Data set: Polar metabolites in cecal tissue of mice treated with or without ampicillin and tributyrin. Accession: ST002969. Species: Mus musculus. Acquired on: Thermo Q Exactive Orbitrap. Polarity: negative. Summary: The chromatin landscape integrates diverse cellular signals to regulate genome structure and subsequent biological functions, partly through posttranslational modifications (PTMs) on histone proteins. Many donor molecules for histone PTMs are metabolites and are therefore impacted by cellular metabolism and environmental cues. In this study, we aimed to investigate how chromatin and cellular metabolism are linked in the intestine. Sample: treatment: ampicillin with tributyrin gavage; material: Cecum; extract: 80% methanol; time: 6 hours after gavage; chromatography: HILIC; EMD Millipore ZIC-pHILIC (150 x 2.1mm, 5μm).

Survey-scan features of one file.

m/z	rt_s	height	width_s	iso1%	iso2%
714.198	966	4.2e4	17	-	-
259.013	967	3.2e5	29	-	-
73.000	967	1.5e5	23	-	-
286.003	967	6.8e4	17	-	-
68.014	967	5.6e4	11	-	-
125.900	967	4.3e4	8	-	-
247.984	967	4.2e4	21	-	-
654.083	968	9.6e4	15	17	-
220.988	969	5.0e4	38	-	-
289.995	969	4.6e4	13	-	-
843.137	969	2.4e5	11	19	6
865.119	969	8.4e4	11	22	-
725.160	969	7.8e4	15	-	-
501.031	969	7.7e4	11	-	-
817.109	969	7.5e4	15	27	-
529.061	969	6.4e4	11	19	-
839.093	969	5.4e4	21	26	-
670.057	969	4.3e4	15	-	-
464.081	969	4.2e4	17	17	-
659.150	969	4.0e4	17	23	-
120.981	971	3.4e5	13	-	-
112.023	971	2.5e5	23	-	-
124.007	971	1.5e5	19	-	-
421.064	971	1.5e5	13	-	-
145.052	971	8.9e4	13	-	-
132.057	971	7.3e4	15	-	-
92.026	971	5.4e4	13	-	-
120.057	971	4.3e4	19	-	-
80.963	971	4.2e4	15	-	-
227.023	971	4.2e4	19	-	-
605.117	971	8.3e4	15	-	-
443.047	971	7.9e4	17	-	-
460.086	971	7.9e4	13	-	-
623.204	971	6.0e4	19	-	-
662.158	971	4.7e4	19	-	-
107.036	973	2.6e5	9	-	-
109.041	973	2.1e5	252	-	-
110.036	973	8.0e4	56	-	-
136.052	973	5.5e4	15	-	-
148.052	973	4.2e4	9	-	-
773.120	973	6.9e4	11	18	-
769.111	973	5.9e4	11	19	-
628.056	973	4.9e4	25	-	-
824.177	973	4.8e4	13	37	-
534.093	973	3.9e4	13	-	-
558.077	975	2.0e5	11	20	4
552.145	975	1.3e5	13	22	8
562.083	975	7.7e4	13	12	-
577.199	975	4.3e4	21	-	-
559.133	975	4.0e4	19	-	-
441.069	975	4.0e4	29	-	-
359.062	977	2.2e5	21	17	-
222.008	977	1.8e5	13	-	-
243.027	977	1.3e5	19	-	-
68.051	977	1.3e5	23	-	-
341.109	977	6.3e4	17	-	-
219.978	977	5.3e4	13	-	-
294.083	978	3.0e5	27	12	-
115.044	978	2.3e5	23	-	-
387.115	978	2.3e5	19	13	-
190.018	978	2.1e5	25	-	-
175.025	978	1.4e5	34	-	-
239.034	978	7.5e4	13	-	-
146.028	978	5.0e4	10	-	-
189.004	978	4.6e4	15	-	-
167.997	978	4.2e4	13	-	-
488.059	979	6.2e4	13	14	-
470.152	979	5.6e4	23	26	-
194.025	980	5.8e4	23	-	-
482.129	981	2.7e5	14	-	-
548.184	981	8.2e4	23	19	4
85.030	982	2.4e5	17	-	-
281.031	982	8.9e4	15	-	-
205.036	982	4.1e4	23	-	-
806.235	983	1.8e5	14	28	9
502.178	983	6.2e4	23	18	-
485.102	983	5.4e4	14	16	-
571.129	983	3.9e4	14	21	-
223.046	984	3.7e5	15	-	-
467.092	985	1.0e5	14	18	6
399.046	986	1.2e5	19	15	-
201.052	986	6.5e4	14	-	-
276.084	986	4.0e4	16	-	-
476.086	987	4.1e4	17	-	-
207.999	988	1.2e5	19	-	-
128.960	988	8.2e4	81	-	-
125.900	988	4.3e4	14	-	-
60.977	988	3.9e4	27	-	-
319.115	990	1.6e5	14	13	-
185.007	990	7.3e4	36	-	-
253.050	990	5.2e4	14	-	-
190.036	990	4.9e4	21	-	-
233.078	990	4.7e4	14	-	-
333.059	992	2.3e5	16	10	-
160.025	992	1.7e5	12	-	-
318.029	992	4.9e4	16	-	-
116.929	992	4.5e4	31	-	-
291.072	994	1.2e5	14	16	-
192.023	994	4.6e4	33	-	-
483.126	994	1.2e5	17	23	5
644.182	994	4.5e4	16	23	-
112.023	996	2.4e5	14	-	-
194.997	998	1.8e5	14	-	-
105.019	998	1.2e5	74	-	-
136.033	998	6.2e4	19	-	-
610.167	998	3.0e5	17	24	6
459.032	998	4.8e4	12	13	-
107.036	1000	1.7e5	8	-	-
322.045	1000	1.4e5	14	-	-
174.947	1000	8.0e4	17	-	-
237.989	1000	7.2e4	14	-	-
145.052	1000	6.5e4	13	-	-
221.060	1000	6.4e4	17	-	-
121.052	1000	4.4e4	6	-	-
236.903	1000	4.4e4	15	-	-
61.008	1000	3.9e4	21	-	-
124.007	1002	1.3e5	15	-	-
326.989	1002	1.2e5	11	-	-
196.895	1002	1.0e5	15	-	-
210.008	1002	9.8e4	24	-	-
216.928	1002	9.3e4	11	-	-
314.905	1002	8.3e4	10	-	-
315.022	1002	5.8e4	17	-	-
170.997	1002	5.1e4	17	-	-
198.918	1002	4.7e4	15	-	-
166.018	1002	4.5e4	15	-	-
117.056	1002	3.9e4	70	-	-
489.042	1002	8.9e4	11	15	-
480.982	1002	5.3e4	15	-	-
292.923	1004	2.2e5	13	-	-
103.999	1004	2.1e5	151	-	-
357.000	1004	1.9e5	13	-	-
122.025	1004	1.7e5	141	-	-
96.960	1004	1.3e5	15	-	-
334.880	1004	5.9e4	11	-	-
196.951	1004	4.5e4	15	-	-
519.052	1004	1.0e5	11	16	-
699.117	1004	9.9e4	13	23	9
512.823	1004	5.8e4	11	-	-
537.063	1004	4.4e4	13	16	-
273.007	1006	2.9e5	15	12	-
167.002	1006	2.7e5	15	-	-
126.031	1006	1.9e5	334	-	-
256.977	1006	6.8e4	23	-	-
142.975	1006	5.0e4	19	-	-
112.023	1007	2.5e5	11	-	-
387.115	1007	1.3e5	19	29	-
103.040	1007	1.2e5	70	-	-
341.109	1007	8.6e4	15	-	-
541.030	1008	3.6e5	18	22	-
549.168	1008	1.8e5	22	24	-
525.035	1008	1.2e5	18	25	9
597.056	1008	1.1e5	15	22	7
443.141	1008	4.9e4	20	-	-
84.009	1009	4.0e5	225	4	-
261.038	1009	7.4e4	13	-	-
125.900	1009	5.0e4	18	-	-
439.086	1010	2.6e5	15	-	-
841.170	1010	5.3e4	22	-	-
73.001	1011	9.0e4	9	-	-
497.115	1011	6.5e4	16	23	-
519.157	1011	5.6e4	34	21	-
182.997	1013	3.8e5	16	5	-
203.104	1013	5.1e4	16	-	-
560.140	1013	1.6e5	18	-	-
806.234	1013	1.1e5	20	-	-
733.204	1013	4.4e4	18	-	-
168.991	1015	2.5e5	16	-	-
95.025	1015	5.9e4	212	-	-
691.212	1015	1.5e5	18	43	-
701.192	1015	9.4e4	16	25	-
831.180	1015	5.8e4	24	-	-
673.201	1015	5.2e4	20	29	-
835.214	1015	5.0e4	14	35	-
690.215	1015	4.7e4	16	-	-
847.154	1015	4.6e4	20	-	-
73.000	1016	2.4e5	9	-	-
135.021	1016	5.7e4	16	-	-
262.057	1016	5.5e4	20	-	-
136.022	1016	4.7e4	16	-	-
258.038	1016	3.9e4	18	-	-
779.208	1017	7.6e4	20	35	10
132.966	1018	9.1e4	9	-	-
59.014	1018	8.5e4	52	-	-
332.103	1018	4.5e4	13	-	-
72.017	1018	4.5e4	22	-	-
629.135	1019	1.8e5	16	25	7
799.237	1019	1.4e5	15	38	12
795.182	1019	5.0e4	20	30	20
785.175	1019	4.2e4	20	32	-
274.025	1020	6.9e4	13	-	-
275.022	1022	2.7e5	11	-	-
112.023	1022	2.7e5	22	-	-
72.993	1022	2.7e5	16	-	-
353.072	1022	6.1e4	26	-	-
308.992	1022	4.8e4	11	-	-
289.033	1024	1.6e5	16	-	-
153.000	1024	1.4e5	24	-	-
132.964	1024	1.2e5	11	-	-
132.815	1024	4.8e4	15	-	-
